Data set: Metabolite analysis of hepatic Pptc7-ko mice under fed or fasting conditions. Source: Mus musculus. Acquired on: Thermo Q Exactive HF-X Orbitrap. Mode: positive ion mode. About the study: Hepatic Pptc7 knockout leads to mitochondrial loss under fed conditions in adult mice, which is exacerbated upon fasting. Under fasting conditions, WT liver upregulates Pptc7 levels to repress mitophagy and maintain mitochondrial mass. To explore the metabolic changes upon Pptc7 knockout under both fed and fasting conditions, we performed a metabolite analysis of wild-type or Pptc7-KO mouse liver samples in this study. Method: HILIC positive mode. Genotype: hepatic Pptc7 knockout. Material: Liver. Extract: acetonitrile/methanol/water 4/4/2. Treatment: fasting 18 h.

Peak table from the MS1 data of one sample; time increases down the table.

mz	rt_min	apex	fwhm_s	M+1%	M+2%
120.102	11.49	7.3e5	18	-	-
469.049	11.49	7.0e5	4	-	-
227.114	11.49	3.6e5	4	-	-
134.081	11.49	3.6e5	4	-	-
219.097	11.49	3.6e5	4	-	-
100.087	11.50	3.6e6	11	-	-
157.061	11.50	7.8e5	11	-	-
366.158	11.50	7.2e5	3	17	-
90.055	11.50	7.0e5	5	-	-
120.048	11.50	6.5e5	8	-	-
157.074	11.50	5.8e5	7	-	-
108.056	11.50	4.8e5	9	-	-
188.091	11.50	3.6e5	3	-	-
88.076	11.51	3.7e6	10	5	-
132.066	11.51	2.7e6	5	5	-
106.087	11.51	2.6e6	7	5	-
74.097	11.51	1.8e6	7	-	-
302.159	11.51	9.3e5	5	13	-
721.506	11.51	8.6e5	9	49	14
238.074	11.51	7.1e5	4	-	-
86.061	11.51	5.2e5	6	-	-
348.165	11.51	4.8e5	4	-	-
160.097	11.51	4.1e5	13	-	-
105.043	11.52	2.4e6	17	-	-
111.056	11.52	1.6e6	6	7	-
114.055	11.52	9.1e5	5	-	-
220.064	11.52	8.1e5	4	-	-
101.071	11.52	7.2e5	12	-	-
654.224	11.52	6.2e5	3	37	-
160.133	11.52	6.0e5	8	-	-
460.269	11.52	4.6e5	10	-	-
109.029	11.52	4.0e5	4	-	-
144.982	11.53	1.8e6	8	6	43
104.993	11.53	8.5e5	10	-	-
288.289	11.53	5.1e5	31	-	-
120.081	11.53	4.0e5	8	-	-
116.107	11.54	5.7e5	19	-	-
90.092	11.54	5.4e5	20	-	-
140.068	11.55	3.2e5	9	-	-
104.993	11.56	1.1e6	5	-	-
292.114	11.56	9.2e5	4	13	-
640.045	11.56	7.6e5	4	18	-
237.016	11.56	7.0e5	4	-	-
275.843	11.56	5.7e5	3	-	-
847.320	11.56	3.7e5	3	30	-
263.087	11.56	3.7e5	6	-	-
113.108	11.56	3.5e5	7	-	-
351.791	11.56	3.5e5	3	-	-
136.048	11.56	3.3e5	15	-	-
348.581	11.56	3.3e5	5	-	-
172.071	11.57	2.5e6	5	7	-
219.005	11.57	1.1e6	3	-	-
277.271	11.57	5.8e5	4	-	-
275.024	11.57	5.8e5	4	-	-
217.071	11.57	5.3e5	6	-	-
245.149	11.57	4.3e5	5	-	-
273.036	11.57	3.7e5	3	-	-
292.138	11.58	1.9e6	5	13	-
252.144	11.58	1.2e6	5	15	-
220.118	11.58	9.0e5	4	-	-
234.025	11.58	5.9e5	5	-	-
276.443	11.58	5.4e5	3	-	-
388.172	11.58	5.3e5	4	-	-
354.120	11.58	4.6e5	5	-	-
130.050	11.59	1.5e6	11	-	-
346.040	11.59	1.2e6	5	-	-
336.140	11.59	4.7e5	5	-	-
229.118	11.59	4.5e5	5	-	-
394.206	11.59	4.5e5	5	-	-
342.131	11.59	4.5e5	3	-	-
112.051	11.60	2.8e6	4	6	-
120.066	11.60	1.6e6	5	-	-
687.116	11.60	1.4e6	3	24	-
247.093	11.60	1.2e6	5	13	-
424.101	11.60	1.2e6	3	14	-
101.060	11.60	1.0e6	3	-	-
575.100	11.60	7.8e5	3	-	-
119.090	11.60	7.5e5	6	-	-
332.147	11.60	4.9e5	2	-	-
374.157	11.60	4.5e5	3	-	-
130.086	11.60	4.4e5	9	-	-
129.066	11.60	4.3e5	10	-	-
247.128	11.60	3.4e5	4	-	-
176.128	11.61	3.5e6	7	9	-
442.042	11.61	1.0e6	3	19	-
749.104	11.61	1.0e6	3	22	-
340.160	11.61	7.9e5	13	17	-
214.107	11.61	6.3e5	5	-	-
288.253	11.61	5.9e5	5	23	-
153.041	11.61	3.4e5	3	-	-
915.193	11.62	1.1e6	3	26	-
506.005	11.62	4.0e5	2	-	-
98.984	11.63	3.9e5	3	-	-
621.168	11.64	6.7e5	4	-	-
289.113	11.64	4.6e5	8	-	-
299.121	11.64	4.0e5	4	-	-
643.149	11.64	3.3e5	4	-	-
258.329	11.64	3.8e5	3	-	-
190.144	11.65	3.7e6	11	9	-
336.165	11.65	3.1e6	7	17	-
338.030	11.65	5.3e5	5	-	-
306.501	11.65	3.4e5	4	-	-
258.378	11.66	2.2e6	4	-	-
257.838	11.66	1.9e6	4	-	-
124.999	11.66	1.6e6	4	-	-
305.145	11.66	1.2e6	4	-	-
98.984	11.66	5.2e5	4	-	-
378.068	11.66	4.3e5	3	-	-
218.984	11.66	3.6e5	12	-	-
184.073	11.67	4.1e6	5	6	-
537.194	11.67	2.0e6	4	18	-
369.213	11.67	1.9e6	15	-	-
257.098	11.67	1.4e6	5	-	-
296.066	11.67	1.3e6	4	-	-
400.051	11.67	1.0e6	4	-	-
318.076	11.67	8.6e5	4	-	-
86.097	11.67	7.3e5	8	-	-
221.018	11.67	6.7e5	5	-	-
166.026	11.67	5.8e5	5	-	-
555.197	11.67	5.0e5	3	-	-
362.083	11.67	4.3e5	3	-	-
266.105	11.67	4.1e5	5	-	-
140.011	11.67	3.7e5	7	-	-
404.025	11.67	3.6e5	4	-	-
243.026	11.67	3.5e5	3	-	-
380.154	11.68	1.1e6	8	17	-
414.064	11.68	8.9e5	5	19	-
257.846	11.68	7.5e5	5	-	-
263.124	11.68	7.3e5	4	-	-
354.139	11.70	1.5e6	13	17	-
125.000	11.71	1.5e6	4	-	-
134.081	11.71	4.2e5	6	-	-
374.144	11.71	3.8e5	3	-	-
240.099	11.71	3.7e5	6	-	-
142.948	11.71	1.2e6	10	-	-
146.019	11.71	5.4e5	9	-	-
976.361	11.71	5.2e5	2	-	-
257.124	11.71	4.9e5	4	-	-
180.088	11.71	4.2e5	3	-	-
344.146	11.72	3.6e6	5	14	-
183.974	11.72	6.5e5	10	-	-
205.082	11.72	5.9e5	5	-	-
262.906	11.72	3.7e5	8	-	-
142.086	11.73	2.2e6	4	7	-
191.066	11.73	1.3e6	4	-	-
157.061	11.73	7.3e5	10	-	-
146.980	11.73	7.1e5	6	-	-
708.511	11.73	7.0e5	7	50	-
831.288	11.73	4.3e5	2	58	-
144.982	11.74	1.8e6	6	-	-
261.037	11.74	4.1e5	6	-	-
290.120	11.74	3.5e5	4	-	-
96.045	11.74	3.5e5	6	-	-
231.097	11.75	2.0e6	5	10	-
261.418	11.75	9.3e5	6	14	-
450.018	11.75	4.7e5	8	-	-
460.268	11.75	4.5e5	7	31	-
88.076	11.77	3.0e6	10	6	-
74.097	11.77	1.9e6	17	-	-
272.017	11.77	4.6e5	8	-	-
370.216	11.77	3.9e5	16	-	-
556.137	11.78	1.2e6	4	25	-
339.121	11.78	1.1e6	4	16	-
444.031	11.78	1.0e6	4	-	-
262.181	11.78	8.8e5	3	-	-
215.139	11.78	6.9e5	5	11	-
486.062	11.78	5.6e5	3	-	-
225.016	11.78	4.5e5	4	-	-
127.039	11.78	4.2e5	4	-	-
283.019	11.78	4.0e5	4	-	-
129.066	11.78	3.9e5	14	-	-
249.144	11.79	1.1e6	4	-	-
260.868	11.79	6.3e5	5	-	-
314.136	11.79	5.9e5	4	-	-
691.062	11.79	5.4e5	8	-	-
213.123	11.79	4.8e5	11	-	-
654.185	11.79	3.6e5	5	-	-
360.141	11.80	1.2e6	4	15	-
429.186	11.80	4.0e5	4	-	-
511.096	11.81	2.1e6	4	15	-
138.058	11.81	1.4e6	5	-	-
673.069	11.81	6.5e5	5	26	23
229.118	11.81	6.1e5	4	-	-
90.055	11.81	5.2e5	14	-	-
108.056	11.81	4.7e5	9	-	-
657.122	11.81	3.5e5	5	-	-
170.092	11.82	3.7e6	5	8	-
110.071	11.82	3.2e6	5	6	-
307.083	11.82	2.5e6	4	22	-
241.154	11.82	9.7e5	14	15	-
148.097	11.82	4.9e5	9	-	-
171.113	11.82	3.6e5	5	-	-
527.070	11.83	1.4e6	4	19	9
120.048	11.83	4.8e5	5	-	-
290.170	11.83	4.3e5	4	-	-
199.999	11.83	3.6e5	5	-	-
242.115	11.83	3.3e5	2	-	-
296.065	11.84	3.5e6	5	10	6
484.116	11.84	9.0e5	4	15	-
707.033	11.84	7.0e5	5	29	45
766.064	11.84	6.5e5	3	-	-
299.171	11.84	6.0e5	3	-	-
250.051	11.84	5.8e5	4	-	-
247.128	11.84	4.3e5	3	-	-
568.137	11.84	3.8e5	4	32	-
285.155	11.84	3.5e5	3	-	-
100.087	11.85	2.5e6	11	6	-
782.038	11.85	1.1e6	4	30	10
231.170	11.85	9.0e5	4	11	-
673.097	11.85	8.3e5	4	17	-
225.207	11.85	7.9e5	9	-	-
130.086	11.85	7.9e5	3	-	-
689.070	11.86	1.4e6	4	26	-
711.053	11.86	3.4e5	4	30	25
727.026	11.87	6.4e5	4	28	33
272.064	11.88	9.9e5	3	-	-
158.922	11.88	8.9e5	8	-	-
96.928	11.88	4.9e5	3	-	-
311.101	11.91	1.4e6	4	8	4
81.988	11.92	1.7e6	5	-	-
349.057	11.92	6.8e5	5	-	-
387.013	11.92	3.3e5	4	-	-
96.928	11.93	1.4e6	4	-	-
152.022	11.94	1.8e6	9	-	-
176.894	11.94	1.1e6	13	-	-
156.042	11.96	1.9e6	17	-	-
250.051	11.96	1.6e6	12	-	-
200.068	11.96	1.6e6	6	8	-
394.042	11.96	1.5e6	4	13	-
214.850	11.96	1.5e6	11	-	-
348.027	11.96	4.8e5	4	-	-
492.019	11.96	3.8e5	6	-	-
348.784	11.96	3.6e5	11	-	-
96.928	11.98	1.5e6	6	-	-
122.925	11.98	6.9e5	10	-	-
137.044	11.98	6.3e5	2	-	-
231.988	11.98	4.5e5	11	-	-
290.883	12.00	4.0e6	9	-	-
372.829	12.00	2.7e6	8	6	37
336.889	12.00	2.4e6	8	-	-
724.801	12.00	2.1e6	5	16	62
238.913	12.00	2.1e6	8	5	-
237.891	12.00	1.8e6	11	-	-
310.828	12.00	1.6e6	10	-	-
470.805	12.00	1.2e6	7	10	48
112.896	12.00	1.2e6	10	-	-
408.805	12.00	1.2e6	8	-	-
292.881	12.00	1.2e6	8	-	-
532.844	12.00	1.1e6	7	14	-
335.868	12.00	1.1e6	9	-	-
334.873	12.00	1.0e6	8	-	-
822.778	12.00	1.0e6	5	14	68
484.793	12.00	9.9e5	8	16	28
630.825	12.00	8.8e5	6	13	-
666.759	12.00	8.2e5	6	-	-
434.866	12.00	8.2e5	6	-	-
433.845	12.00	7.2e5	8	20	31
506.782	12.00	7.0e5	7	-	-
486.837	12.00	6.2e5	6	-	-
544.760	12.00	5.9e5	9	18	59
386.816	12.00	5.8e5	9	19	26
530.827	12.00	5.6e5	7	-	-
764.736	12.00	5.6e5	5	-	-
220.901	12.00	5.6e5	9	-	-
778.724	12.00	5.6e5	6	24	70
582.770	12.00	5.5e5	9	-	-
680.747	12.00	5.2e5	7	17	-
446.761	12.00	5.2e5	8	-	-
531.823	12.00	4.9e5	8	-	-
312.826	12.00	4.8e5	10	-	-
604.758	12.00	4.8e5	7	-	-
392.906	12.00	4.7e5	10	-	-
920.755	12.00	4.7e5	4	-	-
582.716	12.00	4.5e5	8	-	-
410.803	12.00	4.2e5	8	-	-
348.806	12.00	4.1e5	13	-	-
114.893	12.00	4.0e5	13	-	-
337.866	12.00	4.0e5	9	-	-
629.800	12.00	3.9e5	7	-	-
680.693	12.00	3.6e5	5	-	-
878.697	12.00	3.4e5	3	-	-
570.781	12.00	3.3e5	5	-	-
177.966	12.00	3.3e5	8	-	-
139.914	12.01	4.0e6	14	-	-
250.884	12.01	1.2e6	13	-	-
318.878	12.01	7.4e5	8	-	-
668.759	12.01	5.2e5	6	-	-
568.781	12.01	4.9e5	7	-	-
799.385	12.01	4.0e5	9	61	-
308.849	12.01	3.9e5	8	-	-
239.889	12.01	3.9e5	11	-	-
728.798	12.01	3.7e5	4	-	-
294.929	12.01	3.5e5	13	-	-
876.700	12.01	3.3e5	6	-	-
178.873	12.02	4.1e6	11	-	-
119.925	12.02	3.7e5	10	-	-
140.936	12.03	1.3e6	10	-	-
139.941	12.03	7.3e5	10	-	-
138.919	12.03	5.1e5	12	-	-
192.906	12.03	4.7e5	9	-	-
105.043	12.04	2.3e6	2	-	-
708.827	12.05	1.2e6	7	17	58
806.804	12.05	6.4e5	6	21	67
552.808	12.05	5.9e5	5	-	-
121.016	12.05	3.7e5	14	-	-
614.849	12.05	3.4e5	7	-	-
454.831	12.06	8.4e5	5	-	-
141.913	12.06	6.6e5	13	-	-
790.830	12.06	5.1e5	3	20	54
650.785	12.06	4.9e5	6	-	-
137.044	12.06	4.5e5	6	-	-
594.876	12.07	3.6e6	3	14	34
356.855	12.07	1.7e6	5	-	-
692.853	12.07	1.2e6	3	10	44
294.854	12.07	6.4e5	6	-	-
634.811	12.07	5.6e5	3	-	-
320.915	12.07	5.0e5	5	-	-
358.853	12.07	4.9e5	5	-	-
774.856	12.07	4.7e5	3	-	-
566.796	12.07	4.2e5	5	-	-
418.892	12.07	4.2e5	5	-	-
302.904	12.07	4.1e5	5	-	-
392.831	12.07	4.0e5	6	-	-
470.863	12.07	3.6e5	5	-	-
516.870	12.07	3.6e5	7	-	-
318.900	12.07	3.4e5	6	-	-
274.909	12.08	2.5e6	5	4	22
578.903	12.08	2.5e6	4	16	37
676.879	12.08	1.1e6	4	16	46
453.167	12.08	1.0e6	26	-	-
319.894	12.08	9.1e5	5	12	22
438.858	12.08	7.4e5	4	-	-
312.060	12.08	5.1e5	4	-	-
536.835	12.08	4.6e5	5	-	-
758.883	12.08	4.0e5	4	-	-
417.871	12.08	4.0e5	4	-	-
618.837	12.08	3.8e5	4	-	-
370.843	12.08	3.6e5	6	-	-
198.876	12.08	3.3e5	5	-	-
196.878	12.09	2.2e6	6	-	-
296.086	12.09	4.6e5	4	-	-
340.881	12.10	1.6e6	4	5	19
520.860	12.10	4.1e5	4	-	-
562.929	12.11	2.5e6	6	12	19
176.128	12.11	2.1e6	6	9	-
384.946	12.11	1.2e6	7	-	-
644.932	12.11	1.1e6	6	15	19
660.905	12.11	9.3e5	5	-	-
198.110	12.11	7.6e5	5	-	-
422.884	12.11	7.1e5	6	-	-
142.948	12.11	6.9e5	2	-	-
221.917	12.11	4.8e5	7	-	-
742.908	12.11	4.4e5	6	-	-
258.935	12.12	2.1e6	7	7	14
158.922	12.12	1.9e6	10	-	-
161.993	12.12	1.4e6	11	-	-
466.950	12.12	8.1e5	7	15	-
278.881	12.12	5.7e5	6	-	-
602.864	12.12	3.7e5	5	-	-
303.920	12.13	4.5e5	7	-	-
586.889	12.13	4.4e5	6	-	-
78.956	12.14	1.9e6	14	-	-
123.941	12.14	7.1e5	10	-	-
504.886	12.14	4.3e5	5	-	-
180.904	12.15	2.0e6	11	-	-
324.907	12.15	2.0e6	7	6	16
383.952	12.15	6.7e5	7	-	-
205.944	12.15	6.0e5	10	-	-
146.925	12.15	5.0e5	12	-	-
546.955	12.16	3.3e6	7	14	15
628.958	12.16	1.7e6	6	15	18
406.910	12.16	1.0e6	7	-	-
280.092	12.16	6.2e5	7	-	-
726.935	12.16	5.1e5	7	20	23
369.949	12.16	4.2e5	7	-	-
242.961	12.17	3.8e6	9	-	-
612.984	12.17	2.8e6	5	17	10
685.434	12.17	1.1e6	7	-	-
710.960	12.17	9.7e5	5	18	19
488.913	12.17	8.9e5	6	-	-
287.946	12.17	8.6e5	8	-	-
262.907	12.17	8.1e5	9	-	-
776.990	12.17	7.8e5	5	21	-
792.964	12.17	4.2e5	5	-	-
270.956	12.17	3.6e5	8	-	-
734.921	12.17	3.6e5	4	-	-
858.992	12.17	3.5e5	5	-	-
308.933	12.18	3.7e6	8	5	9
679.013	12.18	1.9e6	5	16	-
390.936	12.18	1.7e6	7	9	6
472.939	12.18	1.3e6	6	9	-
694.987	12.18	1.3e6	5	19	13
554.942	12.18	1.1e6	6	14	8
636.945	12.18	7.9e5	5	14	-
570.916	12.18	7.6e5	5	13	17
148.993	12.18	6.3e5	9	-	-
652.919	12.18	5.3e5	6	-	-
344.910	12.18	4.7e5	6	-	-
718.948	12.18	4.3e5	6	21	-
451.952	12.18	4.1e5	5	-	-
